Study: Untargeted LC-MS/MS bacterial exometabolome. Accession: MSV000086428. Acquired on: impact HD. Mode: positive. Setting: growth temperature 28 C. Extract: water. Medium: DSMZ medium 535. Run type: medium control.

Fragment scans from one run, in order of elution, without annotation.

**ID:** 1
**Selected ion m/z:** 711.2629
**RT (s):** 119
711.262 <16.6>
613.283 <28.6>
595.270 <23.3>
478.188 <24.0>
450.191 <10.0>
414.200 <24.8>
413.195 <100.0>
349.139 <20.5>
345.170 <12.2>
344.169 <67.7>
332.131 <14.3>
326.157 <12.9>
321.142 <28.0>
296.108 <52.4>
244.108 <15.3>
229.094 <12.8>
227.079 <22.9>
203.076 <29.3>
199.081 <10.5>
167.050 <13.5>
139.051 <12.2>
129.064 <17.0>

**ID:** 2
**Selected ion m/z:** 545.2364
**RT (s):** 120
545.230 <17.1>
399.158 <17.2>
332.132 <32.0>
331.148 <22.3>
316.173 <23.6>
284.121 <26.5>
262.084 <14.4>
256.124 <44.1>
244.108 <12.1>
235.070 <15.4>
230.090 <98.5>
230.054 <46.1>
215.115 <100.0>
213.062 <12.1>
187.079 <14.7>
185.063 <15.2>
159.059 <37.5>
147.042 <19.3>
125.033 <21.5>
119.042 <24.0>
86.049 <17.6>
70.013 <17.3>

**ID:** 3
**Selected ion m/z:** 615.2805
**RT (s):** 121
615.281 <26.7>
466.225 <4.5>
376.144 <3.3>
370.169 <4.4>
369.166 <19.5>
358.131 <3.6>
352.157 <2.5>
351.154 <11.3>
341.169 <2.5>
323.157 <2.5>
286.122 <5.0>
249.088 <4.7>
248.093 <13.3>
247.090 <100.0>
240.112 <16.2>
222.100 <6.2>
209.066 <8.3>
195.086 <3.3>
181.068 <4.8>
150.024 <10.3>
129.064 <13.6>
70.014 <4.8>

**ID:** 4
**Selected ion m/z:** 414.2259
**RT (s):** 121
303.083 <4.0>
256.123 <2.2>
245.111 <12.8>
244.108 <100.0>
228.083 <2.4>
227.080 <11.3>
169.102 <2.1>
162.059 <5.2>
159.059 <6.9>
148.045 <4.1>
147.042 <59.1>
144.046 <2.3>
143.083 <19.5>
130.012 <18.5>
129.065 <3.2>
125.032 <3.6>
120.041 <5.0>
86.049 <11.3>
83.998 <3.0>
70.014 <14.7>

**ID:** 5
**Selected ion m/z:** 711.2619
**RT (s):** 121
711.261 <17.4>
614.286 <9.6>
613.284 <31.0>
595.271 <31.4>
478.188 <24.8>
414.198 <22.4>
413.195 <100.0>
349.136 <23.1>
345.172 <12.9>
344.169 <64.5>
332.132 <22.7>
321.140 <28.3>
296.108 <55.1>
244.109 <14.4>
229.095 <11.2>
227.080 <29.1>
203.076 <27.1>
187.080 <11.7>
167.051 <20.3>
139.051 <13.5>
136.040 <9.8>
129.065 <14.6>

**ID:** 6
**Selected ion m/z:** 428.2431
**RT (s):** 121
251.118 <4.3>
246.098 <5.7>
245.093 <56.2>
244.107 <100.0>
241.061 <4.5>
227.079 <17.3>
217.093 <5.3>
203.076 <10.4>
199.081 <9.1>
166.023 <4.9>
157.101 <23.7>
148.026 <9.0>
147.042 <50.1>
136.040 <5.5>
130.012 <25.8>
129.065 <18.2>
110.030 <20.9>
102.012 <12.7>
86.050 <22.0>
84.034 <6.8>
83.997 <12.6>
70.014 <19.4>

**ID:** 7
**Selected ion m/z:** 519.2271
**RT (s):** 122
277.084 <10.4>
260.078 <8.1>
259.073 <60.6>
244.110 <11.9>
243.112 <26.6>
241.060 <36.4>
225.100 <15.8>
216.117 <11.4>
215.114 <100.0>
201.060 <26.4>
197.102 <53.1>
187.079 <13.2>
173.062 <13.2>
148.026 <25.9>
147.041 <7.3>
130.012 <19.5>
129.064 <11.3>
116.030 <7.6>
104.010 <8.9>
102.012 <25.7>
86.049 <29.8>
83.997 <13.7>

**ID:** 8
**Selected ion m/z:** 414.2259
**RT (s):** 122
303.083 <3.6>
256.123 <2.2>
245.110 <12.0>
244.108 <100.0>
227.080 <13.3>
203.076 <2.3>
171.083 <3.3>
169.102 <2.3>
162.059 <4.7>
159.059 <6.7>
148.045 <2.2>
147.042 <61.0>
143.083 <22.1>
130.013 <22.7>
129.065 <3.6>
120.042 <3.3>
110.030 <2.3>
101.028 <2.4>
86.049 <14.2>
83.997 <3.8>
70.014 <17.0>

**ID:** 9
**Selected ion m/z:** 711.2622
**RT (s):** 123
711.265 <11.2>
613.282 <26.4>
595.271 <27.1>
478.188 <26.2>
414.196 <23.7>
413.195 <100.0>
349.139 <24.9>
344.169 <69.5>
332.132 <19.3>
326.157 <14.1>
321.141 <33.7>
296.108 <59.2>
244.108 <17.8>
229.095 <15.7>
227.079 <28.5>
203.077 <38.4>
199.081 <11.3>
187.080 <11.1>
167.050 <23.0>
139.051 <12.3>
136.039 <16.5>
129.064 <15.6>

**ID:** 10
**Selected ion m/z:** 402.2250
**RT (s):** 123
373.163 <13.7>
244.145 <45.3>
232.105 <13.0>
201.097 <13.2>
185.100 <20.4>
171.083 <45.2>
157.100 <60.6>
157.065 <19.8>
147.079 <19.8>
143.082 <19.8>
133.024 <100.0>
130.049 <15.1>
130.012 <14.8>
129.064 <81.7>
126.017 <16.8>
120.041 <16.6>
102.011 <20.9>
86.050 <67.2>
84.033 <38.5>
83.997 <16.5>
72.030 <25.8>
70.014 <22.9>

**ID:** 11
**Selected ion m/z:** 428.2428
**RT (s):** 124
391.200 <6.0>
263.085 <5.3>
251.118 <4.9>
246.096 <5.6>
245.092 <57.7>
244.108 <100.0>
241.060 <5.4>
227.079 <12.7>
209.076 <5.5>
203.077 <11.5>
199.080 <12.1>
157.101 <26.8>
148.026 <8.2>
147.042 <49.5>
130.013 <23.0>
129.064 <18.4>
110.030 <25.6>
102.011 <7.0>
86.050 <23.2>
84.033 <5.3>
83.997 <13.2>
70.014 <21.3>

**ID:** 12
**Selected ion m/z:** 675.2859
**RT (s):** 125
435.192 <22.5>
431.207 <6.0>
417.181 <20.8>
407.195 <16.1>
389.183 <6.4>
344.169 <4.2>
344.132 <5.3>
333.135 <16.3>
332.132 <100.0>
322.100 <30.7>
314.120 <6.0>
304.089 <21.9>
302.119 <8.5>
245.055 <23.1>
244.108 <34.7>
235.067 <24.9>
227.043 <5.5>
217.057 <8.3>
185.063 <19.0>
157.065 <9.0>
147.042 <7.2>
70.014 <6.6>

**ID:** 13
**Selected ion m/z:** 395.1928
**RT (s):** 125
311.147 <8.5>
276.146 <3.6>
275.143 <21.9>
257.131 <5.4>
233.126 <13.2>
230.116 <23.8>
229.132 <4.7>
215.114 <7.3>
212.103 <9.1>
164.075 <4.8>
162.044 <6.6>
136.039 <10.1>
132.065 <8.1>
129.070 <15.1>
128.069 <100.0>
120.041 <16.6>
116.030 <17.2>
110.029 <8.8>
98.016 <4.8>
86.050 <13.8>
84.981 <6.0>
84.033 <3.7>

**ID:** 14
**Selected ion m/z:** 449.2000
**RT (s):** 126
316.118 <11.5>
247.090 <31.4>
244.090 <8.5>
205.075 <11.7>
203.077 <50.2>
199.082 <7.3>
186.067 <8.4>
185.064 <100.0>
176.081 <6.7>
175.078 <68.5>
167.051 <7.8>
159.057 <10.0>
157.064 <25.3>
141.030 <24.4>
131.050 <5.1>
130.049 <63.1>
130.012 <5.7>
116.030 <65.0>
112.034 <7.5>
104.010 <55.9>
86.050 <6.7>
74.010 <6.9>

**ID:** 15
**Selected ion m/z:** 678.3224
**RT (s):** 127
678.322 <54.4>
675.333 <18.0>
436.198 <12.6>
435.192 <62.7>
418.183 <12.7>
417.180 <51.7>
407.195 <34.3>
389.183 <19.3>
333.135 <20.0>
332.132 <100.0>
331.147 <19.1>
323.104 <11.1>
322.100 <70.3>
304.089 <54.2>
302.119 <10.6>
245.111 <10.2>
245.056 <28.3>
244.108 <84.5>
235.064 <42.7>
185.064 <23.1>
157.064 <9.3>
147.042 <16.5>

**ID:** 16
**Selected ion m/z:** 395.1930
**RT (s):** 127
311.145 <9.4>
275.142 <18.0>
257.129 <3.1>
233.127 <10.6>
231.117 <3.2>
230.116 <22.7>
229.132 <3.3>
215.115 <2.4>
212.104 <5.8>
164.076 <4.2>
162.045 <5.2>
156.035 <3.4>
136.039 <5.3>
132.064 <3.8>
130.013 <2.6>
129.071 <10.2>
128.069 <100.0>
120.041 <7.5>
116.031 <8.2>
110.029 <3.7>
86.049 <14.7>
84.981 <3.1>

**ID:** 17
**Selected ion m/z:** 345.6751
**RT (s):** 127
262.121 <59.6>
229.096 <24.5>
227.082 <33.7>
205.075 <15.1>
201.097 <80.0>
183.084 <41.6>
173.098 <70.3>
171.081 <14.5>
157.065 <42.9>
156.044 <16.2>
147.078 <39.3>
134.008 <16.5>
130.049 <26.0>
129.065 <100.0>
116.031 <49.2>
110.030 <32.7>
102.011 <29.1>
86.050 <87.6>
84.033 <34.9>
83.997 <20.1>
72.030 <28.7>
70.014 <16.1>

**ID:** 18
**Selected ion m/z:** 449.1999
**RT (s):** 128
316.119 <11.2>
247.090 <30.9>
244.091 <6.8>
205.075 <10.9>
203.077 <49.6>
199.081 <7.8>
196.081 <4.4>
186.067 <9.6>
185.064 <100.0>
176.081 <6.3>
175.078 <67.4>
167.051 <5.6>
159.046 <6.8>
157.064 <29.2>
141.030 <24.9>
131.051 <5.1>
130.049 <60.5>
116.030 <62.1>
112.035 <7.7>
104.010 <51.6>
86.049 <5.9>
74.010 <6.5>

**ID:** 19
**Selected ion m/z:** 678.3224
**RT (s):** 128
678.324 <67.2>
675.332 <13.8>
436.197 <16.2>
435.192 <71.2>
418.183 <13.7>
417.180 <59.7>
408.200 <8.9>
407.195 <40.9>
389.184 <22.1>
333.136 <14.2>
332.132 <70.6>
331.148 <21.0>
323.104 <13.1>
322.100 <76.7>
305.091 <9.8>
304.089 <58.0>
245.111 <10.9>
245.056 <20.1>
244.108 <100.0>
235.063 <40.7>
185.063 <19.2>
147.042 <16.3>

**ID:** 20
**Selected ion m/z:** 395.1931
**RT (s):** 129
311.145 <7.6>
276.146 <3.0>
275.142 <18.0>
248.128 <2.4>
233.127 <9.2>
231.120 <2.5>
230.116 <23.0>
229.133 <3.1>
212.104 <5.2>
194.091 <2.1>
164.075 <5.4>
162.044 <5.7>
136.039 <2.8>
132.066 <2.1>
130.012 <2.1>
129.071 <10.4>
128.069 <100.0>
120.041 <4.1>
120.027 <3.2>
116.030 <2.4>
86.049 <11.8>
84.981 <2.3>

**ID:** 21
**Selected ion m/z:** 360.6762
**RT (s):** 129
360.678 <8.3>
355.149 <10.5>
337.136 <11.6>
289.143 <15.7>
253.110 <7.7>
251.130 <11.9>
244.111 <8.2>
235.096 <12.1>
226.096 <17.8>
223.133 <9.2>
199.155 <6.9>
181.032 <9.9>
176.089 <18.7>
166.029 <10.4>
156.044 <13.8>
129.064 <81.2>
116.030 <64.2>
110.030 <100.0>
86.050 <23.2>
84.033 <18.2>
83.997 <9.1>
70.014 <15.0>

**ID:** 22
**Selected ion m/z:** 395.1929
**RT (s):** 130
311.145 <6.9>
275.142 <14.3>
257.131 <2.1>
248.128 <2.4>
233.127 <5.9>
231.120 <3.1>
230.116 <23.2>
229.131 <3.3>
215.115 <2.1>
212.103 <5.2>
194.090 <2.2>
164.075 <4.7>
162.045 <5.8>
156.033 <2.3>
129.072 <9.8>
128.069 <100.0>
120.039 <2.9>
120.027 <2.8>
86.049 <12.5>

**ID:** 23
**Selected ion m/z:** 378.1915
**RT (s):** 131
236.126 <2.5>
235.122 <21.2>
221.079 <2.5>
190.095 <2.1>
137.042 <8.1>
136.039 <100.0>
119.010 <3.5>
116.030 <19.2>
110.029 <2.5>
72.030 <2.6>
70.014 <2.5>

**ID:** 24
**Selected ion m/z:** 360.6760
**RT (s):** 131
360.676 <9.4>
355.151 <8.4>
337.138 <9.1>
289.142 <18.1>
253.110 <10.3>
251.130 <11.7>
244.109 <8.4>
235.098 <9.5>
226.095 <19.4>
223.131 <10.7>
207.125 <6.3>
181.031 <9.9>
176.089 <20.0>
166.030 <11.4>
156.044 <15.0>
129.065 <80.7>
116.030 <66.4>
110.030 <100.0>
86.049 <16.5>
84.033 <14.7>
83.997 <10.2>
70.014 <15.6>

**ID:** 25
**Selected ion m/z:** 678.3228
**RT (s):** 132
678.324 <65.6>
436.196 <17.4>
435.192 <69.0>
418.183 <12.0>
417.180 <54.9>
408.199 <9.5>
407.196 <39.5>
389.184 <20.3>
357.201 <8.3>
332.132 <32.3>
331.148 <21.2>
323.103 <13.1>
322.100 <82.4>
305.092 <9.1>
304.088 <55.2>
294.103 <8.3>
245.111 <13.3>
245.056 <10.7>
244.108 <100.0>
235.062 <36.6>
185.064 <11.5>
147.042 <16.1>

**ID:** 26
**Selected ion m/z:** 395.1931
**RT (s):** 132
311.145 <8.1>
276.145 <2.3>
275.143 <15.4>
248.129 <2.2>
233.127 <6.9>
231.119 <2.4>
230.116 <22.9>
229.132 <3.2>
215.114 <2.1>
212.102 <4.7>
164.076 <5.2>
162.044 <5.7>
156.034 <2.1>
129.072 <8.5>
128.069 <100.0>
120.026 <4.1>
116.030 <2.4>
100.069 <2.4>
86.050 <12.1>
84.981 <2.1>

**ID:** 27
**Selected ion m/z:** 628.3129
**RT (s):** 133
628.313 <82.6>
385.145 <6.1>
357.148 <2.6>
344.169 <6.0>
316.191 <2.3>
316.101 <2.0>
315.188 <12.8>
315.105 <6.1>
314.102 <37.4>
286.105 <2.5>
245.148 <14.0>
244.144 <100.0>
238.097 <5.1>
227.081 <3.1>
226.132 <13.4>
169.067 <2.4>
147.078 <15.8>
130.049 <2.8>
129.064 <9.7>
104.010 <16.7>
84.033 <2.2>
70.014 <3.1>

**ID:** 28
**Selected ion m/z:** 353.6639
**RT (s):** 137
261.070 <12.7>
260.177 <48.0>
245.056 <31.9>
233.073 <21.2>
227.043 <14.1>
223.131 <9.3>
217.057 <14.1>
201.097 <20.9>
199.045 <11.4>
188.046 <7.5>
181.031 <8.1>
175.060 <47.7>
155.049 <7.6>
147.078 <71.0>
130.049 <39.6>
129.064 <36.9>
127.049 <100.0>
110.030 <13.5>
104.010 <31.5>
102.012 <7.5>
86.049 <24.5>
84.033 <20.8>

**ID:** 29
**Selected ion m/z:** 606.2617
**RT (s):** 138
606.263 <8.6>
475.162 <23.2>
447.166 <9.8>
376.162 <14.0>
358.149 <14.6>
347.115 <11.1>
346.112 <69.1>
328.101 <15.7>
246.059 <8.3>
245.056 <84.6>
243.112 <33.2>
231.075 <65.1>
227.043 <10.9>
217.058 <55.8>
204.080 <9.8>
203.077 <100.0>
199.044 <9.8>
197.102 <9.1>
185.064 <12.0>
140.035 <12.8>
132.065 <11.7>
102.012 <10.4>

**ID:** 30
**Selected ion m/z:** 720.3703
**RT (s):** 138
720.371 <100.0>
718.339 <4.8>
717.346 <6.7>
624.318 <4.9>
623.315 <12.2>
606.307 <18.4>
605.304 <52.6>
578.311 <9.8>
577.308 <31.1>
492.217 <4.6>
468.241 <12.4>
451.229 <3.5>
450.228 <14.2>
440.243 <5.4>
355.150 <6.1>
254.112 <4.3>
253.109 <28.3>
251.129 <5.2>
235.097 <14.2>
156.043 <5.5>
129.065 <9.7>
110.030 <12.8>

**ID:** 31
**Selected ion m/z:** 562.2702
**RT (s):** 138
562.271 <13.2>
449.182 <12.7>
348.129 <36.9>
343.148 <13.4>
331.149 <10.6>
316.136 <21.6>
296.181 <38.4>
249.051 <87.4>
215.115 <69.0>
215.078 <59.3>
214.094 <14.5>
201.097 <41.5>
198.105 <11.8>
197.102 <100.0>
187.116 <66.8>
187.080 <26.0>
183.084 <10.3>
173.098 <84.2>
142.087 <13.2>
134.008 <10.3>
86.049 <40.6>
72.030 <14.5>

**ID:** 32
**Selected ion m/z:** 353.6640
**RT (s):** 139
261.071 <13.1>
260.177 <44.9>
251.131 <11.5>
245.056 <29.3>
233.073 <18.3>
227.043 <11.9>
223.131 <26.4>
217.057 <12.7>
201.097 <21.4>
199.045 <11.1>
188.045 <10.3>
178.104 <10.7>
175.060 <43.9>
147.078 <67.2>
136.039 <12.2>
130.048 <38.8>
129.064 <38.1>
127.048 <100.0>
110.030 <38.5>
104.010 <31.0>
86.049 <29.0>
84.033 <24.2>

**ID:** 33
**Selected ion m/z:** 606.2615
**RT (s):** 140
475.162 <24.6>
376.161 <15.6>
358.149 <14.2>
347.115 <9.6>
346.112 <74.0>
328.100 <14.8>
245.056 <88.8>
244.112 <10.0>
243.112 <31.8>
231.075 <65.0>
227.043 <12.6>
217.058 <58.4>
204.080 <11.6>
203.076 <100.0>
199.045 <10.8>
197.101 <12.5>
187.080 <10.0>
185.064 <12.7>
168.034 <9.6>
140.035 <15.4>
132.065 <15.5>
102.011 <13.3>

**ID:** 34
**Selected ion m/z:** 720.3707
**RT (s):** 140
720.371 <100.0>
718.348 <4.1>
717.343 <6.1>
624.319 <5.1>
623.316 <13.6>
607.307 <4.2>
606.306 <18.9>
605.304 <52.9>
578.310 <10.7>
577.309 <34.7>
492.218 <4.9>
468.239 <12.0>
450.229 <14.7>
440.243 <5.6>
355.149 <5.7>
253.109 <27.9>
251.130 <4.4>
235.097 <15.6>
215.114 <7.9>
156.044 <6.2>
129.065 <9.1>
110.030 <14.2>

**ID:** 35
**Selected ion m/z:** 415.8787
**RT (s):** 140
402.238 <16.7>
316.172 <24.4>
245.093 <17.2>
244.107 <73.1>
241.060 <18.6>
240.112 <18.8>
231.075 <70.7>
229.132 <35.7>
213.062 <23.9>
203.077 <100.0>
197.102 <19.1>
185.064 <21.3>
183.120 <27.4>
147.042 <31.3>
140.036 <23.6>
129.065 <89.9>
127.048 <25.7>
102.012 <43.8>
86.049 <80.7>
84.034 <18.9>
83.997 <21.1>
70.014 <19.1>

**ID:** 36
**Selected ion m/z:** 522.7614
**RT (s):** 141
484.200 <12.4>
472.235 <29.0>
444.239 <13.1>
373.161 <16.7>
356.176 <12.3>
333.136 <17.4>
332.132 <100.0>
314.120 <13.1>
245.055 <9.6>
242.128 <25.5>
240.113 <17.9>
239.128 <9.1>
235.070 <38.5>
203.077 <9.4>
185.064 <26.9>
157.065 <18.9>
148.026 <28.1>
131.081 <18.9>
129.065 <15.6>
86.050 <32.6>
84.033 <9.7>
70.014 <14.4>

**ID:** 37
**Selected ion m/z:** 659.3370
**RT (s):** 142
659.338 <100.0>
656.326 <26.9>
642.311 <25.3>
391.138 <45.5>
390.153 <59.4>
384.214 <43.0>
374.111 <30.8>
373.125 <55.7>
356.099 <28.1>
355.113 <31.6>
276.101 <49.4>
271.122 <21.8>
270.162 <29.4>
259.073 <45.6>
258.089 <45.6>
244.108 <33.6>
244.072 <84.0>
243.088 <68.8>
241.061 <21.6>
171.082 <51.4>
157.064 <43.1>
132.040 <26.4>

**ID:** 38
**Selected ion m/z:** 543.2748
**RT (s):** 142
374.165 <17.1>
373.161 <100.0>
356.135 <21.9>
300.140 <13.6>
276.101 <24.0>
259.073 <25.3>
258.089 <33.1>
247.108 <7.4>
244.108 <51.6>
241.060 <10.7>
226.095 <60.0>
217.094 <18.9>
215.115 <40.3>
198.097 <24.4>
187.043 <18.5>
159.044 <8.9>
148.026 <7.9>
147.042 <14.3>
143.083 <12.1>
115.046 <13.3>
86.050 <17.4>
70.014 <18.1>

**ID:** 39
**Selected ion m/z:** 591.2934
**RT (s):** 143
591.294 <79.2>
582.288 <7.5>
474.247 <9.5>
460.248 <7.7>
425.716 <9.5>
425.211 <13.2>
424.710 <28.6>
411.720 <12.7>
379.199 <11.2>
376.180 <11.3>
361.187 <13.7>
333.135 <16.1>
332.132 <100.0>
314.120 <6.8>
251.130 <25.7>
235.070 <25.8>
223.132 <41.6>
215.114 <10.1>
185.064 <22.2>
157.065 <12.3>
110.030 <23.9>
70.014 <9.3>

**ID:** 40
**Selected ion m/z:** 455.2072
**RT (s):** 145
292.112 <2.6>
245.092 <2.0>
241.061 <4.7>
216.118 <11.5>
215.115 <100.0>
213.062 <5.8>
209.067 <2.1>
197.102 <2.0>
195.049 <7.1>
181.068 <2.4>
169.103 <8.1>
167.051 <8.0>
162.059 <3.2>
129.065 <2.9>
102.012 <4.6>
83.997 <6.5>
70.014 <13.5>

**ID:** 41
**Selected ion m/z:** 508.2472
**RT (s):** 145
508.248 <52.1>
490.237 <3.3>
437.206 <5.9>
420.199 <5.0>
419.196 <20.8>
392.203 <7.1>
391.200 <33.4>
254.130 <3.6>
228.093 <6.7>
227.091 <59.8>
223.132 <3.4>
209.078 <9.0>
201.096 <2.6>
181.079 <4.3>
169.103 <3.0>
166.029 <3.8>
156.043 <4.4>
138.030 <3.8>
136.040 <4.0>
111.033 <6.6>
110.030 <100.0>
86.049 <10.5>

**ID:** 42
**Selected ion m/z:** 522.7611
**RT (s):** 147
472.235 <5.2>
358.125 <4.8>
341.206 <9.5>
332.132 <18.2>
244.109 <5.9>
243.088 <9.5>
242.128 <4.9>
240.112 <5.3>
235.070 <7.4>
226.059 <5.3>
218.098 <11.1>
217.094 <100.0>
215.114 <4.7>
203.077 <4.9>
199.081 <5.3>
185.064 <5.6>
148.026 <7.3>
132.039 <8.4>
129.064 <12.1>
86.049 <12.5>
84.033 <5.6>
70.014 <12.0>

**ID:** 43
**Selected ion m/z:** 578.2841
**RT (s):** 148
514.284 <11.8>
469.199 <12.5>
428.207 <16.5>
376.180 <17.3>
354.165 <11.3>
350.126 <10.9>
337.137 <9.5>
332.114 <13.3>
331.148 <10.0>
312.177 <11.2>
268.111 <7.8>
259.055 <7.8>
230.134 <7.0>
229.132 <51.9>
226.095 <14.4>
218.098 <10.4>
217.094 <100.0>
209.067 <8.5>
203.076 <9.4>
185.064 <14.9>
129.065 <7.4>
70.014 <12.5>

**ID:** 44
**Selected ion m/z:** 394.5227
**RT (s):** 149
379.198 <15.0>
376.181 <22.8>
361.187 <32.2>
251.130 <44.0>
245.092 <16.9>
240.113 <16.8>
223.132 <96.6>
217.096 <16.0>
217.058 <15.6>
215.114 <22.8>
187.116 <34.4>
178.104 <26.3>
148.026 <49.0>
133.024 <18.9>
130.012 <49.1>
129.064 <41.8>
110.030 <100.0>
102.012 <38.7>
86.050 <27.9>
84.033 <29.4>
83.997 <40.2>
70.014 <37.4>

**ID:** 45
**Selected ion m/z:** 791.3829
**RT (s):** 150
791.383 <73.3>
659.326 <33.1>
641.315 <16.2>
577.246 <24.2>
531.283 <18.1>
530.279 <68.2>
512.268 <34.1>
502.283 <41.0>
445.186 <29.0>
432.209 <22.7>
431.207 <100.0>
417.189 <17.6>
413.194 <29.9>
344.133 <15.4>
316.171 <19.6>
316.136 <41.3>
262.084 <33.1>
244.072 <32.7>
229.095 <21.0>
217.057 <29.3>
215.115 <88.8>
187.116 <72.6>

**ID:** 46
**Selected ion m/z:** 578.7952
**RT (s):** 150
578.795 <27.5>
576.285 <4.0>
514.283 <6.2>
469.199 <8.4>
456.737 <6.5>
428.207 <4.7>
376.180 <12.8>
354.165 <6.1>
350.126 <11.5>
337.138 <5.8>
332.115 <8.5>
312.177 <4.4>
229.132 <25.9>
226.095 <5.4>
218.098 <11.1>
217.094 <100.0>
203.077 <4.4>
199.081 <3.9>
185.063 <4.8>
120.008 <4.7>
86.049 <4.5>
70.014 <7.8>

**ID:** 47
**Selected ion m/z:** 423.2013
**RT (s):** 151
420.199 <16.5>
419.195 <56.7>
391.198 <35.9>
351.156 <12.5>
308.156 <16.4>
247.090 <53.0>
240.113 <24.9>
215.114 <12.4>
209.075 <24.6>
199.080 <15.9>
181.073 <16.9>
150.025 <17.6>
143.083 <10.3>
136.039 <13.2>
129.065 <58.0>
110.030 <100.0>
104.010 <11.9>
102.012 <21.9>
86.049 <25.9>
84.033 <18.0>
83.997 <43.1>
70.014 <21.9>

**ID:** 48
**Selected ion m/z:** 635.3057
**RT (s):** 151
635.305 <5.2>
422.167 <9.1>
421.164 <35.4>
404.138 <5.8>
344.169 <14.9>
326.157 <15.8>
293.115 <10.7>
292.112 <70.7>
275.084 <15.9>
264.115 <9.0>
258.089 <11.5>
258.056 <4.7>
247.089 <10.6>
241.061 <4.8>
216.118 <10.8>
215.115 <100.0>
209.067 <21.5>
182.071 <5.5>
181.068 <53.5>
137.042 <6.3>
136.039 <71.6>
118.046 <10.3>

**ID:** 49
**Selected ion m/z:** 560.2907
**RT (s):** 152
344.169 <3.5>
330.189 <5.2>
314.193 <4.6>
245.056 <2.4>
232.078 <5.8>
231.075 <52.3>
218.097 <10.6>
217.094 <100.0>
217.059 <2.5>
204.080 <3.4>
203.077 <37.4>
199.081 <3.1>
197.102 <5.3>
185.064 <2.8>
169.103 <6.5>
168.035 <2.0>
140.035 <2.2>
86.049 <6.0>
70.014 <6.1>

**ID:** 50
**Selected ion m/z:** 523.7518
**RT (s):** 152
487.210 <4.5>
474.215 <3.7>
472.271 <2.2>
456.204 <2.4>
359.108 <5.8>
344.169 <2.1>
245.091 <3.4>
244.108 <8.5>
244.072 <10.1>
231.075 <3.7>
227.092 <4.6>
226.095 <3.6>
218.097 <10.9>
217.094 <100.0>
216.073 <2.4>
199.082 <5.2>
133.024 <9.1>
129.065 <7.5>
110.030 <5.3>
86.050 <5.7>
84.033 <3.3>
70.014 <8.6>

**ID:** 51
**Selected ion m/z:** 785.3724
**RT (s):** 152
785.373 <15.5>
654.319 <3.7>
653.317 <9.6>
635.306 <4.1>
571.298 <6.5>
570.295 <31.3>
569.292 <100.0>
552.266 <9.1>
540.228 <3.8>
522.218 <6.7>
472.235 <10.5>
437.233 <12.4>
411.178 <3.2>
409.237 <5.7>
340.174 <4.4>
325.145 <4.2>
324.142 <23.6>
296.144 <4.6>
296.108 <7.6>
259.073 <3.8>
246.125 <3.1>
227.080 <6.8>

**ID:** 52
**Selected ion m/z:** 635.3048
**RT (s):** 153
635.307 <5.0>
422.167 <6.9>
421.165 <32.3>
344.170 <11.7>
326.158 <13.5>
293.114 <11.3>
292.113 <62.9>
275.084 <12.5>
264.115 <7.6>
258.089 <10.5>
247.090 <11.8>
241.061 <5.7>
216.118 <9.6>
215.115 <100.0>
209.067 <20.4>
203.074 <6.4>
182.072 <5.4>
181.068 <51.6>
137.043 <8.3>
136.039 <69.7>
118.047 <10.8>
70.014 <6.5>

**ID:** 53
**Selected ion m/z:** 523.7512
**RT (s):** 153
487.211 <4.6>
474.215 <3.6>
443.208 <3.6>
436.176 <5.7>
359.109 <6.6>
245.092 <20.3>
244.108 <9.0>
244.071 <9.5>
231.075 <5.1>
229.095 <7.1>
227.091 <18.9>
226.095 <3.3>
218.097 <10.9>
217.094 <100.0>
201.097 <9.1>
199.081 <6.3>
133.024 <10.1>
129.064 <14.5>
110.030 <23.4>
86.050 <8.6>
84.033 <3.8>
70.014 <10.3>

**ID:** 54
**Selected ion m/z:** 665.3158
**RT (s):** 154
665.317 <2.8>
464.217 <2.1>
463.213 <8.5>
436.220 <4.5>
435.217 <17.8>
417.206 <3.2>
366.155 <8.2>
350.123 <2.3>
326.157 <2.9>
301.143 <9.9>
300.140 <67.5>
272.142 <3.1>
230.099 <7.8>
229.095 <66.3>
207.087 <7.8>
204.080 <9.1>
203.077 <100.0>
201.097 <8.7>
137.043 <2.2>
136.039 <19.8>
86.049 <3.9>
70.014 <3.5>

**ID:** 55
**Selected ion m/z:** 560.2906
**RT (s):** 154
344.169 <3.1>
342.116 <2.5>
330.189 <4.6>
314.192 <9.0>
245.056 <4.6>
232.078 <4.9>
231.075 <55.6>
218.097 <11.5>
217.094 <100.0>
217.058 <5.4>
215.114 <2.3>
204.080 <3.1>
203.077 <38.6>
199.081 <3.7>
197.102 <10.0>
185.064 <3.2>
169.103 <12.9>
140.036 <2.4>
129.065 <3.3>
102.012 <2.5>
86.049 <8.4>
70.014 <7.9>

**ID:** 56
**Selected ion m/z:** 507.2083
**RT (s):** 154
376.108 <25.7>
358.149 <6.2>
261.071 <40.9>
247.108 <43.1>
245.056 <21.3>
234.076 <11.9>
233.073 <100.0>
229.096 <9.2>
227.043 <13.4>
217.057 <12.7>
212.067 <9.5>
201.097 <35.2>
199.046 <12.3>
189.049 <6.8>
188.046 <66.5>
187.079 <10.6>
170.033 <17.0>
136.039 <6.8>
132.065 <32.5>
104.010 <54.5>
102.012 <9.2>
86.049 <14.1>

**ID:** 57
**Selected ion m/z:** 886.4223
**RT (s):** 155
886.422 <39.0>
869.401 <3.3>
767.362 <4.3>
672.344 <9.9>
671.343 <40.6>
670.343 <100.0>
654.320 <7.8>
653.316 <21.7>
635.304 <6.8>
573.287 <6.5>
552.272 <3.3>
551.281 <6.9>
540.228 <6.7>
522.216 <9.0>
438.236 <3.7>
437.232 <15.0>
409.236 <5.3>
325.145 <3.7>
324.141 <22.2>
296.144 <4.0>
296.108 <7.1>
227.080 <3.7>

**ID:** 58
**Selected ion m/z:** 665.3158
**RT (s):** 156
463.214 <6.9>
436.220 <3.7>
435.217 <15.4>
417.204 <3.1>
366.155 <7.1>
326.158 <2.7>
301.142 <9.1>
300.140 <62.4>
293.144 <3.0>
272.143 <3.6>
245.056 <2.9>
244.108 <5.6>
231.075 <3.4>
230.098 <8.6>
229.095 <66.9>
207.087 <6.7>
204.080 <10.2>
203.077 <100.0>
201.097 <8.7>
136.039 <18.8>
86.049 <4.3>
70.014 <3.7>

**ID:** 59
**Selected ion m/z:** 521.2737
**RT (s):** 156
443.207 <4.2>
358.149 <3.3>
259.073 <3.1>
246.095 <3.1>
245.092 <22.8>
244.108 <100.0>
242.165 <2.2>
229.096 <8.3>
227.083 <9.3>
226.095 <2.4>
217.094 <2.9>
201.097 <10.4>
147.042 <19.0>
130.012 <3.4>
129.064 <10.2>
110.029 <6.4>
102.011 <2.6>
86.050 <5.3>
72.030 <3.6>
70.014 <5.7>

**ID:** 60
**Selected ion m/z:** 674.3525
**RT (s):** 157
505.245 <5.5>
504.242 <19.4>
407.184 <5.3>
268.147 <5.4>
261.104 <8.4>
245.111 <11.9>
244.108 <100.0>
234.110 <2.1>
233.106 <13.7>
227.080 <3.7>
171.082 <3.0>
147.042 <10.2>
143.083 <2.6>
70.014 <2.9>
